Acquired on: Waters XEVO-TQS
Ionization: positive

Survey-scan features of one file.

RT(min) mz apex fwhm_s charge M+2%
5.59 234.034 2.5e7 96 - -
5.59 233.842 2.5e7 100 - -
5.59 145.533 1.8e7 92 - -
5.59 234.354 1.5e7 84 - -
5.59 233.393 1.3e7 49 - -
5.59 194.075 7.8e6 61 - -
5.59 193.819 6.9e6 12 - -
5.59 178.514 6.5e6 31 - -
5.59 293.649 6.5e6 41 - -
5.59 87.895 4.9e6 31 - -
5.62 228.591 1.1e8 8 - -
5.62 250.171 1.0e8 8 - -
5.62 250.299 1.0e8 8 - -
5.62 249.978 1.0e8 8 - -
5.62 250.235 1.0e8 8 - -
5.62 250.043 9.9e7 8 - -
5.62 250.363 9.1e7 8 - -
5.62 228.655 9.1e7 8 - -
5.62 250.427 8.8e7 8 - -
5.62 249.914 8.7e7 8 - -
5.62 249.850 8.7e7 8 - -
5.62 227.694 8.1e7 8 - -
5.62 250.491 7.8e7 8 - -
5.62 249.786 7.7e7 8 - -
5.62 250.555 7.0e7 8 - -
5.62 249.722 6.2e7 8 - -
5.62 250.619 5.8e7 8 - -
5.62 228.719 5.4e7 8 - -
5.62 227.630 5.0e7 8 - -
5.62 250.683 4.6e7 8 - -
5.62 228.783 4.1e7 8 - -
5.62 249.658 4.0e7 8 - -
5.62 229.359 3.4e7 8 - -
5.62 228.847 3.3e7 8 - -
5.62 229.039 3.1e7 8 - -
5.62 228.975 3.1e7 8 - -
5.62 229.231 3.0e7 8 - -
5.62 250.747 3.0e7 8 - -
5.62 229.295 2.9e7 10 - -
5.62 229.103 2.9e7 8 - -
5.62 229.423 2.8e7 10 - -
5.62 229.487 2.8e7 8 - -
5.62 193.242 2.8e7 8 - -
5.62 228.911 2.8e7 8 - -
5.62 229.167 2.7e7 10 - -
5.62 193.114 2.6e7 8 - -
5.62 250.811 2.5e7 8 - -
5.62 192.922 2.5e7 8 - -
5.62 193.306 2.5e7 8 - -
5.62 211.301 2.5e7 8 - -
5.62 193.050 2.4e7 8 - -
5.62 193.178 2.4e7 8 - -
5.62 193.370 2.3e7 8 - -
5.62 211.045 2.3e7 8 - -
5.62 211.109 2.3e7 8 - -
5.62 192.986 2.3e7 8 - -
5.62 193.434 2.2e7 8 - -
5.62 229.551 2.1e7 8 - -
5.62 192.794 2.1e7 8 - -
5.62 211.173 2.1e7 8 - -
5.62 211.237 2.1e7 12 - -
5.62 175.120 2.0e7 8 - -
5.62 210.981 2.0e7 8 - -
5.62 211.365 1.9e7 8 - -
5.62 175.184 1.9e7 8 - -
5.62 175.248 1.9e7 8 - -
5.62 249.594 1.9e7 8 - -
5.62 210.789 1.9e7 8 - -
5.62 211.429 1.8e7 8 - -
5.62 175.312 1.8e7 8 - -
5.62 192.858 1.8e7 8 - -
5.62 251.131 1.8e7 8 - -
5.62 175.055 1.8e7 10 - -
5.62 210.917 1.8e7 8 - -
5.62 210.853 1.8e7 8 - -
5.62 251.067 1.7e7 14 - -
5.62 174.927 1.7e7 8 - -
5.62 251.195 1.7e7 10 - -
5.62 251.259 1.6e7 8 - -
5.62 250.875 1.6e7 16 - -
5.62 251.387 1.6e7 12 - -
5.62 174.991 1.6e7 8 - -
5.62 175.440 1.6e7 8 - -
5.62 251.323 1.6e7 8 - -
5.62 193.499 1.6e7 8 - -
5.62 192.730 1.6e7 8 - -
5.62 174.863 1.6e7 8 - -
5.62 251.003 1.5e7 8 - -
5.62 266.179 1.5e7 12 - -
5.62 229.615 1.4e7 8 - -
5.62 174.799 1.4e7 8 - -
5.62 266.435 1.4e7 14 - -
5.62 175.504 1.3e7 8 - -
5.62 251.451 1.3e7 10 - -
5.62 265.859 1.2e7 12 - -
5.62 266.115 1.2e7 16 - -
5.62 266.307 1.2e7 12 - -
5.62 266.371 1.2e7 12 - -
5.62 193.627 1.2e7 6 - -
5.62 266.499 1.1e7 12 - -
